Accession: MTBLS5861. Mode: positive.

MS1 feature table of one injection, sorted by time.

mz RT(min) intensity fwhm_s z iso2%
860.3194 11.10 2.7e4 13 - -
574.5319 11.13 8.1e4 26 - -
357.3019 11.13 2.6e4 15 - -
559.5436 11.13 2.5e4 8 - -
949.4276 11.16 1.6e5 12 2 -
676.5323 11.16 2.6e4 13 1 -
556.5130 11.19 1.3e5 12 - -
468.4806 11.19 7.7e4 12 1 -
611.5208 11.19 3.0e4 23 1 -
633.5811 11.19 2.3e4 62 - -
616.5340 11.21 1.2e5 13 1 -
540.4846 11.21 7.0e4 16 - -
461.4381 11.21 5.7e4 10 1 -
498.4124 11.21 3.8e4 10 1 -
541.4951 11.21 3.7e4 28 1 -
1117.7982 11.21 3.2e4 25 1 42
589.5682 11.21 3.0e4 18 - -
634.5850 11.21 2.8e4 26 - -
612.5947 11.24 1.1e5 12 1 13
770.6109 11.24 8.3e4 13 1 -
599.5090 11.24 3.9e4 35 1 -
594.5806 11.24 2.4e4 33 1 -
830.6919 11.24 2.3e4 36 - -
821.6562 11.27 5.1e4 13 1 -
138.0554 11.27 3.9e4 16 - -
619.5659 11.27 2.6e4 30 - -
698.5552 11.27 2.4e4 18 1 -
692.4103 11.27 2.3e4 15 2 -
186.0768 11.30 1.3e5 15 1 -
366.1731 11.30 1.1e5 8 - -
366.1951 11.30 6.6e4 13 - -
366.2194 11.30 4.2e4 13 - -
618.5463 11.30 3.3e4 12 - -
144.0660 11.30 2.7e4 13 - -
820.6273 11.30 2.4e4 26 - -
705.6185 11.32 1.7e5 11 1 25
702.5473 11.32 1.5e5 11 1 17
435.4587 11.32 1.2e5 11 1 -
982.4226 11.32 6.6e4 11 2 -
772.6286 11.32 6.0e4 20 1 -
364.2633 11.32 4.5e4 13 1 -
620.5072 11.35 9.5e4 11 1 18
554.5545 11.35 5.5e4 13 1 -
882.6117 11.35 4.5e4 13 1 -
561.5273 11.35 4.1e4 21 - -
684.6533 11.38 8.4e4 35 1 23
693.6179 11.38 5.7e4 29 1 -
516.4811 11.38 4.0e4 16 1 -
748.6353 11.38 2.5e4 8 - -
552.5393 11.41 3.9e4 21 1 -
747.6351 11.41 3.0e4 7 - -
563.5423 11.43 5.8e4 13 - -
776.5636 11.43 4.2e4 11 1 -
755.6533 11.43 4.0e4 20 1 -
639.5498 11.43 3.0e4 43 1 48
1099.8446 11.46 9.9e4 28 1 31
465.3965 11.46 8.4e4 26 1 -
1175.9089 11.46 6.2e4 23 1 35
598.5726 11.46 5.4e4 21 1 -
817.5675 11.46 4.7e4 13 1 23
617.5693 11.46 3.7e4 31 - -
800.6249 11.46 2.4e4 31 - -
550.5567 11.49 1.1e5 20 1 -
728.5632 11.49 6.4e4 13 1 20
640.6263 11.49 6.3e4 18 1 -
1139.8373 11.49 3.6e4 18 1 36
1001.7228 11.49 3.0e4 30 - -
502.5012 11.52 8.3e4 13 1 -
437.3652 11.52 5.4e4 21 1 -
584.5651 11.52 5.1e4 11 1 -
602.5295 11.52 3.1e4 10 - -
603.5397 11.52 2.4e4 46 - -
650.6474 11.54 8.5e4 10 1 -
754.6236 11.54 7.9e4 13 - -
755.6297 11.54 7.0e4 11 1 25
668.6577 11.54 6.1e4 15 1 -
575.5076 11.54 5.5e4 25 - -
1183.8105 11.54 4.3e4 13 1 37
461.4855 11.54 2.6e4 15 - -
401.2921 11.54 2.4e4 18 - -
1205.7923 11.57 7.2e4 13 1 29
543.4807 11.57 4.7e4 11 1 -
530.5328 11.57 4.3e4 13 - -
536.5427 11.57 2.8e4 25 1 -
590.5543 11.60 1.5e5 15 1 -
624.6013 11.60 6.9e4 15 1 28
754.6698 11.60 3.9e4 15 - -
650.6248 11.62 1.2e5 11 1 -
614.5542 11.62 9.6e4 15 1 -
592.5688 11.62 7.9e4 36 - -
556.5483 11.62 7.2e4 13 1 -
616.5686 11.62 5.0e4 23 - -
826.6430 11.62 4.3e4 13 1 32
595.5580 11.62 3.7e4 13 - -
969.6546 11.62 3.0e4 13 1 -
504.4924 11.62 2.6e4 11 - -
505.4891 11.62 2.3e4 11 - -
1207.8775 11.65 8.5e4 28 1 37
696.6228 11.65 8.4e4 16 1 -
1171.8063 11.65 6.1e4 20 1 37
752.5638 11.65 5.5e4 13 1 -
461.4381 11.65 5.2e4 11 1 -
560.5404 11.65 4.9e4 18 - -
578.5534 11.65 3.6e4 21 - -
561.5432 11.65 3.2e4 16 - -
610.5806 11.68 1.5e5 13 1 -
521.5320 11.68 5.8e4 13 1 -
650.5736 11.68 5.7e4 11 1 19
668.6238 11.68 5.3e4 13 - -
1164.7655 11.68 4.0e4 13 1 33
618.5735 11.68 2.6e4 26 - -
654.6070 11.71 9.2e4 18 1 -
623.5565 11.71 6.6e4 21 1 16
526.5262 11.71 2.7e4 13 - -
695.6338 11.73 8.1e4 13 - -
481.4644 11.73 5.3e4 11 1 -
793.6181 11.73 3.5e4 36 - -
707.5853 11.73 3.3e4 21 1 -
839.6626 11.73 2.7e4 21 1 -
579.5430 11.76 7.2e4 20 1 -
720.5587 11.76 4.3e4 11 1 -
327.2911 11.76 3.9e4 15 1 -
595.5341 11.79 8.7e4 13 1 -
809.6586 11.79 7.5e4 16 1 -
357.3020 11.79 6.7e4 11 1 -
1201.8212 11.79 5.9e4 18 1 36
821.6786 11.79 4.5e4 15 1 -
765.4617 11.79 3.8e4 16 1 -
793.4931 11.79 3.6e4 21 1 -
640.5914 11.82 3.1e4 13 1 -
576.5071 11.82 2.3e4 16 - -
983.7965 11.84 7.2e4 26 1 27
814.6371 11.84 6.3e4 18 1 -
550.5392 11.84 6.2e4 13 - -
617.4449 11.84 3.1e4 33 1 -
423.3879 11.84 2.7e4 36 1 -
533.4982 11.87 5.5e4 44 - -
1059.8603 11.87 3.8e4 15 1 33
598.5618 11.87 2.3e4 20 - -
558.5280 11.90 1.2e5 13 - -
827.5517 11.90 5.6e4 13 1 21
482.4961 11.90 3.3e4 13 1 -
739.6062 11.90 3.0e4 12 1 34
1101.8028 11.90 2.7e4 25 1 -
1002.7179 11.90 2.3e4 66 - -
737.5604 11.93 4.8e4 16 1 -
626.6135 11.93 4.2e4 18 1 -
732.6029 11.93 3.7e4 13 1 -
764.6454 11.93 3.2e4 20 1 56
632.6375 11.93 2.7e4 25 1 -
794.6907 11.93 2.5e4 26 1 -
670.6385 11.95 1.5e5 15 1 -
204.0876 11.95 1.3e5 17 1 -
672.6191 11.95 7.3e4 15 1 -
186.0769 11.95 7.0e4 17 - -
1235.9090 11.95 4.8e4 12 1 39
931.6000 11.95 3.2e4 17 1 -
617.5749 11.95 2.3e4 18 - -
559.5170 11.98 1.2e5 18 - -
1159.8442 11.98 9.7e4 15 1 32
605.5546 11.98 6.6e4 20 - -
746.5741 11.98 6.0e4 15 1 -
1177.8569 11.98 3.5e4 17 1 40
699.4180 11.98 2.4e4 15 2 -
591.5432 12.01 5.1e4 25 1 -
600.5751 12.01 4.6e4 21 1 -
601.5239 12.01 3.2e4 31 1 -
761.6576 12.04 1.5e5 13 1 17
537.5273 12.04 1.1e5 15 1 15
605.5868 12.04 8.4e4 12 1 16
610.5435 12.04 7.1e4 12 1 -
505.5008 12.04 3.3e4 17 - -
345.3289 12.04 2.8e4 12 - -
550.5586 12.06 1.5e5 13 1 14
588.5619 12.06 1.2e5 13 1 -
569.5440 12.06 4.9e4 13 - -
866.6171 12.06 4.0e4 13 1 -
698.6690 12.06 2.4e4 15 1 -
610.5803 12.09 1.4e5 18 1 -
680.6229 12.09 9.7e4 15 - -
529.5217 12.09 3.0e4 20 - -
721.6498 12.09 2.6e4 17 1 -
763.5740 12.12 1.0e5 15 1 18
720.6908 12.12 1.0e5 13 1 16
758.6185 12.12 7.4e4 17 - -
980.7234 12.12 4.9e4 15 1 24
492.4807 12.12 4.0e4 17 1 -
567.5287 12.12 3.7e4 13 1 -
530.5353 12.12 2.7e4 26 - -
293.2491 12.15 2.6e4 20 - -
149.0238 12.15 2.5e4 165 - -
631.5801 12.15 2.4e4 35 - -
594.5842 12.17 1.1e5 35 1 -
653.5694 12.17 5.5e4 17 1 30
397.3853 12.17 3.1e4 30 1 -
630.5867 12.17 2.9e4 30 - -
577.5635 12.17 2.8e4 18 - -
429.3755 12.17 2.5e4 17 1 -
634.5787 12.17 2.5e4 18 - -
438.4696 12.20 7.1e4 12 1 -
